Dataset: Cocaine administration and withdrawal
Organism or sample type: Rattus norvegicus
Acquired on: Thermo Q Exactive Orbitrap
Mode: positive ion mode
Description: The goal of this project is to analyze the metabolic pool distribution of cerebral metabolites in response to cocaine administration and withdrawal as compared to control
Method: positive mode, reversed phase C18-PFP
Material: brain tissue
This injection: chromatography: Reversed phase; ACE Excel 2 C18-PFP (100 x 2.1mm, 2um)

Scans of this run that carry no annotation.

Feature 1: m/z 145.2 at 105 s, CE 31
Mass | 85.1 | 86.2 | 99.1 | 103.1 | 127.1
height | 100 | 6 | 3 | 5 | 47

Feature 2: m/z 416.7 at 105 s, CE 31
Mass | 209.1 | 252.1 | 253.2 | 357.4 | 358.6 | 370.1 | 373.4 | 386.6 | 395.3 | 397.5 | 398.2 | 399.2 | 400.2 | 406.9
height | 77 | 48 | 36 | 31 | 32 | 36 | 49 | 44 | 29 | 45 | 70 | 100 | 54 | 29

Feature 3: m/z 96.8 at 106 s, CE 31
Mass | 55.2 | 56.1 | 68.1 | 69.1 | 79.1
height | 4 | 11 | 6 | 100 | 89

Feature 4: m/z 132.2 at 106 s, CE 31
Mass | 86.1
height | 100

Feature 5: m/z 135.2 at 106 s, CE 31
Mass | 89.2 | 107.1
height | 100 | 2

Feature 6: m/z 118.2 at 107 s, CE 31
Mass | 72.1 | 100.1
height | 100 | 2

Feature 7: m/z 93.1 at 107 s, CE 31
Mass | 57.1 | 73.9 | 75.1
height | 16 | 2 | 100

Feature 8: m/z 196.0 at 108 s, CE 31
Mass | 70.2 | 89.1 | 107.1 | 133.1 | 137.1 | 138.2 | 149.1 | 150.1 | 151.1 | 154.0 | 163.9 | 177.1 | 178.1 | 179.1
height | 4 | 16 | 2 | 17 | 12 | 27 | 11 | 2 | 6 | 59 | 100 | 11 | 60 | 10

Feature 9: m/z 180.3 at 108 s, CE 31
Mass | 121.1 | 132.1 | 133.2 | 134.1 | 135.1 | 138.1 | 145.1 | 151.2 | 152.1 | 153.1 | 161.0 | 162.1 | 163.1 | 164.1
height | 14 | 4 | 73 | 100 | 24 | 34 | 4 | 4 | 10 | 4 | 7 | 19 | 59 | 5

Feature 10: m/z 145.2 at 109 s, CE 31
Mass | 85.2 | 86.2 | 99.1 | 103.1 | 127.0
height | 100 | 5 | 2 | 4 | 31

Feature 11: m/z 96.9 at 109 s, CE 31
Mass | 55.1 | 57.2 | 67.3 | 69.1 | 79.1
height | 30 | 2 | 6 | 100 | 95

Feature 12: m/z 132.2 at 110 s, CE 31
Mass | 86.2
height | 100

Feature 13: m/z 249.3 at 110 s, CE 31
Mass | 81.2 | 85.1 | 95.1 | 113.2 | 121.2 | 122.1 | 137.2 | 138.2 | 176.2 | 178.2 | 179.2 | 193.2 | 221.2 | 249.2
height | 11 | 23 | 18 | 22 | 8 | 17 | 100 | 11 | 5 | 37 | 8 | 6 | 16 | 24

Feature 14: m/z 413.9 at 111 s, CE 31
Mass | 130.1 | 137.1 | 200.1 | 218.0 | 224.2 | 242.0 | 260.0 | 277.9
height | 2 | 15 | 8 | 4 | 17 | 28 | 33 | 100

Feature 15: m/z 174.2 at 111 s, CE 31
Mass | 126.2 | 127.3 | 128.2 | 129.1 | 156.1 | 157.1
height | 1 | 22 | 100 | 1 | 2 | 3

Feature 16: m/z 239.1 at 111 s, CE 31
Mass | 193.1 | 194.1 | 203.0 | 204.0 | 221.0 | 222.0 | 223.1
height | 100 | 5 | 2 | 3 | 13 | 22 | 2

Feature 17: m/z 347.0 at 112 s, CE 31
Mass | 128.2 | 174.1
height | 5 | 100

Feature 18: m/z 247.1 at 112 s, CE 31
Mass | 72.2 | 118.1 | 130.1 | 148.1 | 171.1 | 184.0 | 201.1 | 229.1 | 230.1
height | 12 | 100 | 2 | 1 | 1 | 5 | 1 | 7 | 32

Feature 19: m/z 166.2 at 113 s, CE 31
Mass | 120.2 | 149.1
height | 100 | 3

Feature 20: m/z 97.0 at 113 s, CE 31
Mass | 55.0 | 69.2 | 97.1
height | 26 | 78 | 100

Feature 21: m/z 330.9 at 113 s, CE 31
Mass | 120.1 | 166.1 | 283.9 | 313.2
height | 6 | 100 | 2 | 2

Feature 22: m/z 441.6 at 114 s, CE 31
Mass | 295.3 | 296.2 | 297.3 | 341.4 | 356.3 | 358.1 | 381.4 | 382.5 | 397.2 | 406.4 | 422.6 | 423.3 | 424.2 | 432.3
height | 37 | 100 | 40 | 37 | 36 | 59 | 33 | 39 | 41 | 48 | 65 | 94 | 78 | 55

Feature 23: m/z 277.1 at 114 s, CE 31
Mass | 147.1 | 207.2 | 230.1 | 231.1 | 232.0 | 233.0 | 234.1 | 235.2 | 249.2 | 259.1 | 260.2 | 268.0
height | 100 | 1 | 2 | 3 | 5 | 2 | 2 | 1 | 1 | 38 | 1 | 1

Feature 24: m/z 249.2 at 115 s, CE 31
Mass | 81.2 | 85.2 | 95.1 | 113.2 | 121.2 | 122.2 | 137.1 | 138.2 | 153.0 | 176.1 | 178.1 | 179.2 | 221.2 | 249.2
height | 11 | 20 | 16 | 19 | 7 | 16 | 100 | 9 | 4 | 5 | 36 | 8 | 13 | 22

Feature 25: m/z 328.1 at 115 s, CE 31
Mass | 310.2
height | 100

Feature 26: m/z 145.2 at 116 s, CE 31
Mass | 85.1 | 86.1 | 99.2 | 103.2 | 127.1
height | 100 | 6 | 2 | 4 | 44

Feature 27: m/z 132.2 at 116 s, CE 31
Mass | 86.2
height | 100

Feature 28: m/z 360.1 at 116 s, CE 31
Mass | 124.1 | 180.2 | 198.1
height | 4 | 5 | 100

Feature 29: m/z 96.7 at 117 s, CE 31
Mass | 55.2 | 68.5 | 69.2 | 79.1
height | 68 | 31 | 100 | 56

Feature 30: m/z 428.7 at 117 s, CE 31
Mass | 347.7 | 348.9
height | 100 | 1

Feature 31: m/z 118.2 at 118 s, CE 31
Mass | 72.2
height | 100

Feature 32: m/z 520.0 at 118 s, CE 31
Mass | 154.2 | 196.1 | 357.5 | 358.1
height | 3 | 100 | 4 | 24

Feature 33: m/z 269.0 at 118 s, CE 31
Mass | 206.1 | 223.1 | 252.0 | 253.1
height | 15 | 28 | 100 | 3

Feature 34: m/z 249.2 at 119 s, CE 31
Mass | 81.1 | 85.1 | 95.1 | 109.2 | 113.1 | 121.2 | 122.1 | 137.2 | 138.2 | 176.2 | 178.2 | 179.2 | 221.2 | 249.2
height | 13 | 18 | 18 | 5 | 22 | 6 | 14 | 100 | 8 | 7 | 32 | 8 | 15 | 25

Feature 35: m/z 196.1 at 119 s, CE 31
Mass | 58.2 | 89.1 | 121.1 | 133.2 | 138.3 | 140.1 | 151.2 | 163.9 | 168.1 | 169.1 | 177.2 | 178.1 | 181.1 | 196.2
height | 2 | 10 | 47 | 9 | 3 | 5 | 2 | 34 | 100 | 6 | 5 | 3 | 14 | 6

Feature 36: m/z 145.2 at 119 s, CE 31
Mass | 85.1 | 86.1 | 98.2 | 99.2 | 103.2 | 127.1
height | 100 | 6 | 1 | 2 | 5 | 45

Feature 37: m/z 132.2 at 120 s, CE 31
Mass | 86.1
height | 100

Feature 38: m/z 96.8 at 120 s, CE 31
Mass | 55.1 | 67.2 | 68.8 | 79.2
height | 20 | 3 | 100 | 90

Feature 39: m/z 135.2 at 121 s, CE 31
Mass | 89.2 | 107.1
height | 100 | 2

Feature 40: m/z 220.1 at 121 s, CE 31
Mass | 72.1 | 90.2 | 116.1 | 174.1 | 184.1 | 202.1
height | 2 | 43 | 5 | 3 | 26 | 100

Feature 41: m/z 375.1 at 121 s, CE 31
Mass | 340.1 | 357.2 | 358.0
height | 67 | 24 | 100

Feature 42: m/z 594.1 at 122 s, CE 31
Mass | 192.1 | 239.1 | 258.1 | 317.0 | 340.2 | 356.2 | 357.2 | 358.1 | 373.0 | 375.0 | 415.1 | 432.0 | 576.1 | 577.1
height | 2 | 6 | 4 | 2 | 10 | 2 | 2 | 8 | 2 | 69 | 9 | 100 | 4 | 2

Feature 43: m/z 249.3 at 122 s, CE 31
Mass | 81.0 | 85.1 | 95.1 | 109.2 | 113.1 | 121.2 | 122.1 | 137.1 | 138.2 | 176.2 | 178.2 | 179.2 | 221.2 | 249.2
height | 12 | 21 | 15 | 7 | 23 | 6 | 17 | 100 | 10 | 6 | 39 | 9 | 17 | 23

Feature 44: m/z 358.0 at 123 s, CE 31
Mass | 137.2 | 154.2 | 196.1 | 269.1 | 272.4 | 311.1 | 329.2 | 339.3 | 340.2 | 341.3 | 342.5 | 344.4 | 346.2 | 349.8
height | 3 | 4 | 100 | 3 | 2 | 3 | 2 | 5 | 9 | 5 | 2 | 2 | 3 | 2

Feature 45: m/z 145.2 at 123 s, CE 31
Mass | 85.1 | 86.1 | 99.2 | 103.2 | 127.0
height | 100 | 6 | 2 | 5 | 44

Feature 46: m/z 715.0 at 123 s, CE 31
Mass | 356.3 | 358.0 | 520.0 | 551.2 | 551.9 | 552.9 | 604.4 | 628.4 | 675.7 | 677.0 | 685.3 | 692.4 | 703.9 | 706.3
height | 2 | 100 | 5 | 1 | 2 | 2 | 2 | 1 | 1 | 1 | 1 | 3 | 1 | 2

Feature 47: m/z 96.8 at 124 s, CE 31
Mass | 55.2 | 56.8 | 63.7 | 67.3 | 68.2 | 69.1 | 79.0 | 80.1 | 97.1
height | 33 | 4 | 9 | 5 | 12 | 100 | 92 | 7 | 4

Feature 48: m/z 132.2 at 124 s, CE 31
Mass | 86.2
height | 100

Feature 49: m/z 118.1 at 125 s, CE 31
Mass | 72.1 | 100.1
height | 100 | 1

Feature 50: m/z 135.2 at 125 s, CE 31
Mass | 89.3 | 107.1
height | 100 | 2

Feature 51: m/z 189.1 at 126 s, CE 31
Mass | 132.2 | 143.2 | 171.0
height | 21 | 100 | 55

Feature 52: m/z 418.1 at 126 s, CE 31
Mass | 173.1 | 223.2 | 349.2 | 355.2 | 384.3 | 387.9 | 393.6 | 397.6 | 399.1 | 400.1 | 401.1 | 403.4 | 406.9 | 407.6
height | 3 | 7 | 4 | 8 | 36 | 14 | 11 | 8 | 20 | 100 | 6 | 5 | 42 | 3

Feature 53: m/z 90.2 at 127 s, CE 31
Mass | 61.8 | 72.1 | 73.1 | 90.2
height | 20 | 100 | 7 | 1

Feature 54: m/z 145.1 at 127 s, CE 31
Mass | 85.1 | 86.1 | 99.1 | 103.1 | 127.1
height | 100 | 6 | 2 | 5 | 46

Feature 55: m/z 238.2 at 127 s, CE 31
Mass | 152.2 | 178.2 | 181.3 | 207.1 | 214.2 | 215.2 | 220.1 | 223.2 | 224.1 | 225.1 | 226.0 | 228.4 | 229.7 | 231.0
height | 5 | 4 | 6 | 9 | 9 | 100 | 10 | 14 | 33 | 10 | 14 | 7 | 90 | 9

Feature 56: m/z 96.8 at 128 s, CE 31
Mass | 55.3 | 56.3 | 67.1 | 69.2 | 79.0
height | 12 | 7 | 8 | 100 | 79

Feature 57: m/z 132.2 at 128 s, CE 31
Mass | 86.3
height | 100

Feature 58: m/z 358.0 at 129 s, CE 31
Mass | 196.2 | 269.1 | 297.2 | 298.2 | 300.6 | 301.3 | 302.3 | 311.1 | 312.4 | 329.3 | 339.3 | 340.2 | 348.0 | 349.4
height | 100 | 40 | 11 | 12 | 12 | 23 | 14 | 12 | 12 | 16 | 29 | 28 | 14 | 13

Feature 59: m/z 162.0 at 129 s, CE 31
Mass | 87.2 | 105.2 | 115.1 | 116.1 | 117.1 | 119.2 | 128.9 | 129.9 | 132.2 | 134.2 | 143.1 | 144.2 | 145.1 | 162.0
height | 14 | 14 | 29 | 31 | 19 | 17 | 24 | 43 | 17 | 20 | 76 | 100 | 68 | 85

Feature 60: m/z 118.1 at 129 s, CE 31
Mass | 72.1 | 100.1
height | 100 | 2

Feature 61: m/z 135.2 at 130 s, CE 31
Mass | 89.2 | 107.1
height | 100 | 2

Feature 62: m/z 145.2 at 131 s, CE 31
Mass | 85.1 | 86.2 | 99.2 | 103.2 | 127.1
height | 100 | 6 | 2 | 4 | 45

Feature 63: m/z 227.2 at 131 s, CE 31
Mass | 100.2 | 117.2 | 129.2 | 209.2 | 210.3
height | 6 | 2 | 4 | 100 | 2

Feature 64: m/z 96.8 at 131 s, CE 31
Mass | 55.1 | 68.2 | 69.3 | 79.1 | 82.1 | 97.1
height | 51 | 5 | 100 | 49 | 3 | 3

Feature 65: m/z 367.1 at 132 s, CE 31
Mass | 229.1 | 271.1 | 331.1 | 349.1
height | 11 | 4 | 11 | 100

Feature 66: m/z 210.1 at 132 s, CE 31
Mass | 191.2 | 192.2 | 193.1
height | 30 | 100 | 41

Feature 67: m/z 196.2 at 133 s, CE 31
Mass | 137.1 | 138.2 | 154.1 | 155.2 | 164.0 | 179.1
height | 44 | 1 | 100 | 2 | 3 | 6

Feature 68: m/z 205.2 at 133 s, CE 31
Mass | 188.1
height | 100

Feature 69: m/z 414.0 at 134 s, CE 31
Mass | 146.1 | 188.1 | 191.2 | 192.2 | 193.1 | 205.1 | 206.2 | 210.1
height | 3 | 30 | 6 | 17 | 8 | 90 | 2 | 100

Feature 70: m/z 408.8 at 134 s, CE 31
Mass | 146.1 | 188.1 | 205.2
height | 2 | 22 | 100

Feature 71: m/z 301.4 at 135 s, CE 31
Mass | 101.1 | 145.1 | 146.2 | 159.1 | 160.1 | 164.1 | 201.2 | 202.2 | 203.2 | 230.2 | 244.2 | 245.3 | 286.3 | 287.2
height | 11 | 98 | 10 | 47 | 17 | 14 | 67 | 18 | 17 | 15 | 100 | 43 | 90 | 19

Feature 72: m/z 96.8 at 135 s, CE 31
Mass | 69.2
height | 100

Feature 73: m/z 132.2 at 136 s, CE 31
Mass | 86.3
height | 100

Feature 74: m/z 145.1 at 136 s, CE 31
Mass | 85.1 | 86.2 | 99.2 | 103.1 | 118.1 | 127.0
height | 100 | 6 | 2 | 5 | 10 | 45

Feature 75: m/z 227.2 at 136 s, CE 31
Mass | 100.2 | 117.2 | 209.2 | 210.2 | 217.7
height | 5 | 2 | 100 | 2 | 1

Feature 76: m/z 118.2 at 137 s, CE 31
Mass | 72.1 | 100.1
height | 100 | 2

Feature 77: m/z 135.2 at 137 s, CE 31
Mass | 89.2 | 107.1
height | 100 | 2

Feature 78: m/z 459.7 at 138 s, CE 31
Mass | 156.2 | 368.1 | 377.1 | 394.0 | 395.3 | 412.3 | 427.4 | 442.5 | 443.3 | 445.9 | 449.4 | 450.5 | 451.4 | 459.9
height | 62 | 43 | 13 | 7 | 8 | 14 | 14 | 9 | 46 | 41 | 7 | 100 | 15 | 8

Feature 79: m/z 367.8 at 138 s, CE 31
Mass | 156.2 | 235.9 | 269.0 | 303.8 | 305.3 | 314.7 | 338.4 | 349.0 | 350.3 | 353.4 | 354.3 | 355.9 | 357.0 | 358.2
height | 1 | 9 | 9 | 12 | 2 | 1 | 3 | 3 | 3 | 100 | 4 | 2 | 1 | 1

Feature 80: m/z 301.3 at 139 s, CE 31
Mass | 101.1 | 145.1 | 159.2 | 160.2 | 201.1 | 202.1 | 203.2 | 220.3 | 227.2 | 229.3 | 230.2 | 242.3 | 244.2 | 245.2
height | 7 | 44 | 17 | 23 | 58 | 10 | 15 | 24 | 7 | 8 | 9 | 7 | 100 | 18

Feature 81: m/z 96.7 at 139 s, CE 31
Mass | 55.3 | 56.1 | 67.2 | 69.1 | 78.1 | 79.2
height | 56 | 12 | 7 | 96 | 12 | 100

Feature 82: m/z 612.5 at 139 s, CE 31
Mass | 280.2 | 451.2 | 490.3 | 508.3 | 526.5 | 551.6 | 554.6 | 556.6 | 560.7 | 569.3 | 574.8 | 594.3 | 600.1 | 600.7
height | 10 | 12 | 25 | 24 | 14 | 11 | 25 | 24 | 36 | 31 | 100 | 39 | 69 | 57

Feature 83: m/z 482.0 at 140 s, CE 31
Mass | 175.2 | 258.2 | 364.8 | 373.3 | 416.3 | 422.0 | 442.5 | 448.3 | 455.4 | 461.5 | 464.4 | 467.3 | 469.9 | 470.7
height | 6 | 6 | 11 | 9 | 6 | 10 | 8 | 8 | 7 | 23 | 8 | 100 | 37 | 20

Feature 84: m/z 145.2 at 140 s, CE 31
Mass | 85.1 | 86.1 | 99.1 | 103.1 | 127.1
height | 100 | 7 | 2 | 5 | 45

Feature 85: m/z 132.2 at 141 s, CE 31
Mass | 86.2 | 113.1
height | 100 | 1

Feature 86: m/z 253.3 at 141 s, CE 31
Mass | 120.1 | 154.2 | 169.3 | 197.1 | 210.3 | 225.2 | 226.2 | 235.3
height | 1 | 3 | 1 | 3 | 2 | 100 | 10 | 1

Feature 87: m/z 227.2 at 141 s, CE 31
Mass | 100.1 | 117.1 | 209.1 | 210.1
height | 7 | 2 | 100 | 6

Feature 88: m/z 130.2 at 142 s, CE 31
Mass | 57.1 | 74.1 | 75.2 | 84.1 | 111.2 | 112.2 | 113.1 | 130.2
height | 14 | 100 | 4 | 5 | 2 | 2 | 1 | 40

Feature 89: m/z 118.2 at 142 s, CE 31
Mass | 72.1 | 100.1
height | 100 | 2

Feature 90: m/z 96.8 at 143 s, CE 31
Mass | 55.0 | 69.1 | 75.0 | 79.0 | 82.1
height | 4 | 100 | 6 | 45 | 6

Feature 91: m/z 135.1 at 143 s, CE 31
Mass | 89.1 | 107.1
height | 100 | 3
